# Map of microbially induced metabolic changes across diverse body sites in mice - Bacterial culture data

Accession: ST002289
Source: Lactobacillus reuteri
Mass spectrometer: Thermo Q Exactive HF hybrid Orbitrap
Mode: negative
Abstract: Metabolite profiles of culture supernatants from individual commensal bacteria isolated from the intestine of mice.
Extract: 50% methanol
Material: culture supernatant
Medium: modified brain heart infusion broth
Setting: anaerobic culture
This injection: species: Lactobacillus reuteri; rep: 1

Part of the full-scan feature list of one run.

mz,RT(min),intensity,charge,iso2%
219.844,6.65,6.7e4,-,-
94.942,6.65,6.7e4,-,-
346.815,6.65,6.2e4,-,-
253.826,6.65,5.6e4,-,-
234.847,6.65,5.5e4,-,-
256.820,6.65,5.2e4,-,-
258.817,6.65,5.1e4,-,-
221.841,6.65,5.0e4,-,-
127.870,6.65,5.0e4,-,-
236.844,6.65,4.6e4,-,-
161.849,6.65,2.7e4,-,-
102.976,6.65,2.6e4,-,-
572.568,6.65,2.2e4,-,-
92.933,6.65,2.0e4,-,-
297.099,6.65,1.9e4,-,-
564.582,6.65,1.8e4,-,-
220.852,6.65,1.6e4,-,-
113.989,6.66,9.4e4,-,-
418.661,6.66,7.3e4,-,-
532.581,6.66,3.9e4,-,-
183.834,6.66,2.5e4,-,-
220.797,6.66,2.2e4,-,-
92.932,6.66,2.0e4,-,-
490.596,6.66,1.7e4,-,-
497.675,6.66,1.6e4,-,-
336.713,6.66,1.5e4,-,-
211.873,6.66,1.4e4,-,-
94.930,6.66,1.3e4,-,-
460.646,6.67,1.2e5,-,-
458.649,6.67,1.1e5,-,-
444.672,6.67,1.1e5,-,-
442.675,6.67,1.0e5,-,-
462.643,6.67,9.2e4,-,-
404.684,6.67,7.8e4,-,-
476.619,6.67,7.6e4,-,-
360.703,6.67,6.9e4,-,-
474.622,6.67,6.2e4,-,-
576.562,6.67,6.1e4,-,-
162.877,6.67,5.9e4,-,-
574.565,6.67,4.7e4,-,-
440.678,6.67,4.0e4,-,-
391.137,6.67,3.9e4,-,-
355.161,6.67,3.8e4,-,-
265.849,6.67,3.4e4,-,-
362.700,6.67,3.3e4,-,-
332.749,6.67,3.2e4,-,-
414.667,6.67,3.1e4,-,-
348.723,6.67,3.0e4,-,-
590.539,6.67,2.9e4,-,-
434.635,6.67,2.2e4,-,-
538.572,6.67,2.2e4,-,-
652.492,6.67,2.0e4,-,-
492.719,6.67,1.7e4,-,-
582.553,6.67,1.7e4,-,-
376.677,6.67,1.5e4,-,-
499.672,6.67,1.5e4,-,-
608.510,6.67,1.5e4,-,-
457.687,6.67,1.4e4,-,-
495.678,6.67,1.4e4,-,-
396.004,6.67,1.3e4,-,-
455.690,6.67,1.2e4,-,-
170.854,6.68,8.7e4,-,-
358.706,6.68,8.7e4,-,-
214.835,6.68,7.6e4,-,-
298.750,6.68,7.5e4,-,-
520.601,6.68,7.5e4,-,-
416.664,6.68,6.9e4,-,-
382.719,6.68,6.9e4,-,-
398.693,6.68,6.6e4,-,-
500.633,6.68,6.4e4,-,-
534.578,6.68,5.2e4,-,-
356.709,6.68,5.0e4,-,-
156.877,6.68,4.9e4,-,-
456.652,6.68,4.8e4,-,-
437.988,6.68,3.8e4,-,-
536.575,6.68,3.7e4,-,-
478.617,6.68,3.7e4,-,-
594.533,6.68,3.5e4,-,-
514.610,6.68,3.4e4,-,-
580.556,6.68,3.3e4,-,-
562.585,6.68,3.2e4,-,-
636.518,6.68,3.1e4,-,-
230.809,6.68,3.0e4,-,-
182.834,6.68,3.0e4,-,-
240.792,6.68,2.9e4,-,-
448.666,6.68,2.6e4,-,-
184.831,6.68,2.5e4,-,-
495.947,6.68,2.5e4,-,-
498.636,6.68,2.4e4,-,-
472.625,6.68,2.4e4,-,-
513.648,6.68,2.1e4,-,-
480.614,6.68,1.9e4,-,-
492.593,6.68,1.7e4,-,-
552.549,6.68,1.7e4,-,-
524.595,6.68,1.7e4,-,-
205.886,6.68,1.7e4,-,-
494.590,6.68,1.6e4,-,-
439.716,6.68,1.6e4,-,-
216.035,6.68,1.6e4,-,-
553.905,6.68,1.5e4,-,-
